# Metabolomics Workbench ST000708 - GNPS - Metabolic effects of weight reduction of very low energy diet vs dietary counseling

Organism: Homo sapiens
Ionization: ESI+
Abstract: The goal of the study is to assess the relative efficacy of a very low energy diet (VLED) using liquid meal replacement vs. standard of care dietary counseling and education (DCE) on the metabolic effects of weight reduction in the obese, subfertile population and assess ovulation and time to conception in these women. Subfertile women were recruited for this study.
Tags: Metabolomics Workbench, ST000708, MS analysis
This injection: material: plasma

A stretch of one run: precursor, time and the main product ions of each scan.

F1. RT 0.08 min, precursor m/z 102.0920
58.0649 2
60.0446 100
60.0810 6

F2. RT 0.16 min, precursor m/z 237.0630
54.9884 8
98.9746 100
99.0193 9
125.0776 7
157.0555 10
158.9955 38
159.0316 49
159.0611 14
160.0680 17
178.0631 9
195.1196 15
219.0469 10
219.0861 8
219.1041 15

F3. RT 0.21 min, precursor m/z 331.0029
91.0556 22
98.9837 98
149.0224 27
150.0253 16
174.9919 28
176.9889 54
205.0848 10
206.0896 9
252.9972 44
254.9949 23
270.9243 11
272.1523 11
314.1479 43
331.0018 100

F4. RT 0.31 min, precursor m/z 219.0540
54.9863 7
71.9513 3
98.9716 100
119.0788 2
121.0974 1
130.0446 3
133.0949 1
158.9898 12
159.0259 35
159.0631 1
161.1283 2
203.1348 8

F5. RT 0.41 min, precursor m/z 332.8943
136.9400 100
234.9174 79
332.8932 33

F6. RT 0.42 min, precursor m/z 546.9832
120.9657 7
136.9392 39
202.9688 34
218.9430 37
268.9999 4
284.9717 75
292.8759 5
300.9458 100
366.9784 5
382.9511 38
448.8195 5
448.9793 33
464.9540 65
529.2051 7

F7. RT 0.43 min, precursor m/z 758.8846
136.9394 17
218.9387 34
234.9096 22
300.9467 33
316.9201 54
398.9216 17
480.9202 57
496.9018 27
562.9305 28
578.9100 69
594.8755 27
660.9075 45
660.9354 16
758.8761 100

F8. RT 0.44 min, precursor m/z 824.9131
136.9386 27
284.9665 24
300.9488 49
382.9444 19
480.9370 55
546.7914 36
562.9174 23
562.9550 27
644.9245 29
660.9147 25
666.8771 20
726.9498 36
742.9170 21
824.9108 100

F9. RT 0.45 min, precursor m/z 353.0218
112.8955 100
114.8912 26
149.9887 26
172.9080 44
210.8666 34
219.0377 43
247.0323 29
247.0437 29
263.0357 27
270.8329 29
271.0494 76
271.0878 30
291.0229 74
293.0825 29

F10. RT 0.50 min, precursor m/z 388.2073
79.0547 3
103.0556 3
105.0703 100
106.0735 56
119.0481 3
121.0639 9
122.0673 5
129.0547 4
147.0651 3
267.1229 4
268.1254 4
282.1081 4
370.1753 3
371.3158 3

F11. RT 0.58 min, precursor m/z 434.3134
59.0616 9
107.0835 4
119.0858 32
120.0875 20
121.0923 5
135.0791 13
136.0839 5
137.0856 4
282.1446 3
283.1510 4
416.2243 2
416.3208 3
417.2202 100
434.3125 85

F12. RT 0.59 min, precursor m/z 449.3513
74.0981 11
74.1041 2
119.0896 1
147.1140 1
376.2661 14
389.2623 2
393.0951 2
432.1964 1
449.3509 100

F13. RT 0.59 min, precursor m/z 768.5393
375.0732 1
376.2610 100
393.2877 56
751.5149 10
768.5400 21

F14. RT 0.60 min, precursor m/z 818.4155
105.0703 3
119.0864 11
135.0792 4
281.1368 7
295.1167 4
387.1836 29
404.2109 14
404.2311 2
415.2130 100
430.8668 1
432.2380 48
432.2704 4
453.1893 1
818.4055 22

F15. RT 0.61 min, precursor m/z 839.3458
425.1373 31
453.1693 100
463.3681 6
464.3711 7
839.3464 16

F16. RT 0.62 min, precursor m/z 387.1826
77.0404 2
79.0547 2
93.0717 2
105.0704 82
119.0485 3
121.0644 10
129.0572 2
175.0147 37
231.0809 4
267.1231 3
275.0668 8
281.1071 3
331.1315 100
369.1660 2

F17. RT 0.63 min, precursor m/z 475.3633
88.1111 9
89.1159 2
100.1105 7
119.0845 2
135.0790 2
280.2406 4
293.1872 4
302.1944 2
376.2571 59
376.2929 2
415.2122 3
416.2159 5
437.2528 2
475.3649 100

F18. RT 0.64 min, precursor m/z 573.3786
91.0543 4
198.1269 39
198.1703 1
376.2601 2
437.2056 1
453.1297 1
513.1301 3
513.1779 20
513.2153 3
538.4122 3
555.3728 1
555.4260 3
556.3795 1
573.3793 100

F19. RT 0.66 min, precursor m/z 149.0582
50.0201 2
51.0264 7
65.0419 8
77.0398 49
79.0593 1
93.0361 3
93.0493 1
103.0523 1
105.0344 56
121.0285 10
149.0598 100

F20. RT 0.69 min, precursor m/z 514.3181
83.0840 1
100.1111 12
119.0840 5
135.0789 1
281.1398 1
368.0056 2
415.2122 17
416.2156 1
461.3381 1
497.4014 1
514.3170 100

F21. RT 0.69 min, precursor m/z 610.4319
86.0968 4
147.0617 2
221.0834 9
235.1810 100
266.9936 9
281.0509 6
355.0671 14

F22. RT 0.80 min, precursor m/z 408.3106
105.0714 7
135.1308 5
149.0229 48
167.0284 10
189.1253 4
289.2293 7
313.2452 10
327.2782 5
331.2675 27
345.2789 16
355.2590 33
373.2754 13
391.2885 100
408.3087 85

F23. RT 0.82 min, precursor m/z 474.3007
88.1137 33
111.0485 2
129.0596 3
211.1310 3
229.1460 3
388.1976 3
411.3431 2
414.0154 2
415.2225 2
439.3851 4
457.2216 8
457.2731 12
457.3054 6
474.2984 100

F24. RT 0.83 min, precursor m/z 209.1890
67.0578 6
91.0578 4
95.0846 11
109.1030 7
125.0717 6
125.0973 8
135.1180 3
149.0415 5
149.1271 5
153.1243 21
167.1016 4
179.1130 4
191.1751 5
209.1886 100

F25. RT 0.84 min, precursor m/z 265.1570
84.9955 32
103.0057 63
127.0829 28
138.0632 37
145.0256 23
145.0537 100
145.0715 23
145.1047 68
149.0245 58
163.0650 24
185.0503 34
205.0658 45
205.1109 86
220.1696 70

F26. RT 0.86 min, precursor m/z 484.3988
371.3312 9
389.3369 21
395.3186 8
403.3575 58
405.3738 5
413.3408 28
413.3558 24
421.3628 9
431.3547 100
449.3615 72
467.3362 4
467.3605 21
467.3807 47
467.4137 4

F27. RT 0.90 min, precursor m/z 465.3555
279.2295 4
303.2305 4
349.0930 12
369.3167 5
401.3450 8
405.1575 11
411.3248 9
423.2418 4
429.3403 27
447.3456 39
448.1040 4
448.1373 5
448.2086 4
465.3592 100

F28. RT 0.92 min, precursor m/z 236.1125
58.0710 4
74.9320 5
87.0454 3
98.9800 13
113.0594 5
134.9864 4
135.0480 5
152.0849 4
159.0647 100
166.1385 5
180.1071 10
194.0910 8
219.0921 15
219.1359 6

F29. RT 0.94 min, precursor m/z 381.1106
154.9313 2
172.9437 9
200.9674 2
214.9801 2
216.9226 2
216.9663 2
239.1300 3
260.9521 13
276.9905 3
321.0725 2
321.1660 4
321.2268 2
339.2488 2
381.1113 100

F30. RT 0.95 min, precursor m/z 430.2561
88.1129 100
105.0693 2
109.0981 1
151.0979 3
181.1377 3
249.1607 4
333.3014 12
369.9295 5
369.9993 5
413.2776 5
413.2977 3

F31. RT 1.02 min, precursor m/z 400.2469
88.1127 100
299.1440 14
339.9775 3
383.2741 4
400.2467 48

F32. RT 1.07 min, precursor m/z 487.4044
153.1256 15
155.1381 16
171.1403 30
245.2186 19
281.2496 100
339.1128 47
367.2321 39
416.3557 44
434.3657 54
452.3466 32
452.3727 32
470.2412 22
470.2504 16
470.3982 13

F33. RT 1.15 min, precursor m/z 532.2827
104.1081 3
133.0867 1
265.1678 1
277.2155 1
403.2336 2
431.2622 1
472.2798 1
473.2021 17
476.2348 1
497.3623 2
514.3865 1
515.3430 2
515.3653 6
532.2816 100

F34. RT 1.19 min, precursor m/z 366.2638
88.1132 100
149.0178 6
223.1068 8
279.0886 9
282.1764 18
283.1620 8
307.1672 7
324.1871 12
331.2654 15
348.2466 7
348.2886 35
348.9701 6
349.2101 8
349.2653 15

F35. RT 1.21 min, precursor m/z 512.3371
104.1058 3
184.0716 12
327.2093 4
371.3091 2
408.1460 2
441.3714 10
459.3791 5
476.3786 3
477.3951 8
494.3306 6
495.3901 3
495.4051 11
495.4344 2
512.3389 100

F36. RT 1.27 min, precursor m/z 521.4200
86.0977 3
104.1077 17
105.1112 5
124.9992 6
184.0732 100
185.0755 27
338.2784 4
444.2581 3
503.3333 46
519.6823 2

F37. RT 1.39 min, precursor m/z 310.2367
101.0609 9
107.0520 41
149.0593 42
181.0848 86
237.1158 11
237.1491 63
257.2276 10
265.1815 9
275.2332 19
280.1496 9
293.1750 26
293.1945 21
293.2406 11
310.2361 100

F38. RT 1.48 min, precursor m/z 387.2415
105.0696 2
131.0850 3
173.1282 7
267.1630 100
268.1554 2
285.1727 3
326.9990 2
327.0761 11
327.1852 17
327.2195 8
328.1716 3
331.1249 4
369.2996 2
370.1281 3

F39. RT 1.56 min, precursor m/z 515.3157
104.1057 8
162.9445 2
240.1027 2
295.1998 2
296.0521 1
313.2758 5
419.1920 2
431.1930 4
455.1547 2
475.2107 2
478.2608 3
478.3271 12
485.7789 7
515.3131 100

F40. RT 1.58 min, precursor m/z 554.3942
104.1067 3
184.0726 12
478.3299 8
496.3397 100
537.4134 1
554.3910 13

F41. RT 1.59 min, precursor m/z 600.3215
104.1081 10
203.0014 4
346.0253 2
437.2041 26
437.2348 7
459.2464 36
459.2879 2
497.2298 4
518.3217 100
540.3030 11
570.2699 2
582.3383 2
583.4529 7
600.3257 100

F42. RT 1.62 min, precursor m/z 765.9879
104.1076 3
313.2730 3
459.2479 27
460.2470 2
496.3352 1
518.3202 100
519.3278 8
519.3482 1
765.9847 18

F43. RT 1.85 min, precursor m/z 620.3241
104.1057 7
184.0713 7
184.0861 3
321.2098 3
457.1899 5
457.2061 5
504.2729 8
504.2961 3
544.3335 2
560.1722 2
560.3036 17
560.3494 10
618.3618 2
620.3265 100

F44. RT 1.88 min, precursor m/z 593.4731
184.0736 6
279.2370 5
435.3536 5
510.3623 9
521.4249 5
532.3395 4
533.3520 32
533.3869 6
557.4543 26
558.4396 14
558.4766 5
575.4647 50
576.4694 5
593.4772 100

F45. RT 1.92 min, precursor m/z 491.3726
117.0097 10
147.0183 4
165.0303 12
183.0426 16
211.1261 14
211.1401 10
229.0029 32
229.0234 2
379.1088 5
403.3726 5
431.3339 4
435.1735 43
435.2066 6
491.3681 100

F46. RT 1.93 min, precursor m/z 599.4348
104.1098 6
163.1114 4
219.1663 3
319.1934 100
435.1869 2
470.2296 6
492.3445 1
599.4271 36

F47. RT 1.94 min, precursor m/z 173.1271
59.0517 8
70.0689 4
71.9427 9
86.0628 5
89.0336 45
109.1047 6
113.9521 86
131.0824 100
154.9753 47
156.0882 7
173.1265 63

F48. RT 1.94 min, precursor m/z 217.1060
54.9914 11
55.0558 5
69.0753 12
98.9754 88
155.0650 35
157.0166 9
157.0257 27
173.0735 12
173.0855 19
217.1070 100

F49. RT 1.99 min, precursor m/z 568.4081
104.1074 2
184.0723 11
492.3472 6
510.3552 100
533.4550 1
568.4106 12

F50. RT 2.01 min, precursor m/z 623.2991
104.1063 8
184.0713 2
251.9660 2
430.1712 3
448.1741 3
460.1801 2
492.3523 11
504.2058 5
507.2525 19
545.3839 2
563.2809 27
563.4081 1
605.3104 4
623.2995 100

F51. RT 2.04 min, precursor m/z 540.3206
104.1086 12
203.0047 5
223.1679 8
347.2855 5
419.9491 13
459.4148 14
469.3989 13
480.1508 7
480.2017 5
487.4129 30
505.4265 100
523.4237 35
523.4454 50
540.3158 45

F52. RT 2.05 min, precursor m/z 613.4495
104.1079 3
279.2366 2
280.2368 4
335.2299 3
376.3671 3
392.3600 3
436.3549 5
542.4523 3
560.4758 17
560.5069 2
578.4842 40
595.4835 3
596.4965 28
613.4474 100

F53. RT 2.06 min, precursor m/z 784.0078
104.1066 13
184.0653 11
473.2610 1
529.3303 3
529.3693 3
532.3398 5
621.1473 10
680.1088 6
693.8074 3
724.2184 6
724.2493 14
724.3431 3
784.0052 100

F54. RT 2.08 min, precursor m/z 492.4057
223.1660 7
251.0492 14
251.1990 40
307.1107 27
345.2327 9
363.1732 71
419.2397 44
429.3734 8
439.3591 29
457.3726 21
474.3959 7
475.2970 100
475.3809 92
492.4015 38

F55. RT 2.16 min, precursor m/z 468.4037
283.1665 5
295.1908 6
317.2875 5
327.2884 5
379.3360 5
391.3550 26
397.3490 16
405.3746 20
415.3546 100
433.3688 79
450.3641 3
451.3140 10
451.3824 37
468.3982 61

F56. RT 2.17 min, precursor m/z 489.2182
147.0211 16
175.0096 2
241.0718 3
319.1910 2
321.0273 37
377.0899 100
429.1490 2
429.2462 3
429.2915 2
429.3412 2
433.1542 42
471.3595 3
471.4146 4
489.2204 87

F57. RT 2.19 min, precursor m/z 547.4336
59.0626 5
146.9803 25
341.3072 12
342.3080 35
397.3065 9
433.3319 11
443.3173 7
487.2704 9
487.3049 22
488.2825 100
511.4184 6
529.4272 15
545.6043 4
547.4344 95

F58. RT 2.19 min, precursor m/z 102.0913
58.0673 2
60.0474 100
60.0827 8
74.0970 1
102.0930 66

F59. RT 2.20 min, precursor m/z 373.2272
107.0864 3
205.0839 7
269.0020 4
271.9400 8
284.2560 2
295.1960 100
313.2156 11
355.1344 7
355.2328 19
356.1090 12
356.1219 7

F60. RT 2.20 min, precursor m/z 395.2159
98.9649 11
156.9814 15
170.9977 14
173.0131 40
185.0137 12
257.1148 10
295.1888 12
296.1996 15
313.1696 100
335.1822 12
354.1915 63
377.2495 24
378.3339 32
395.2148 44
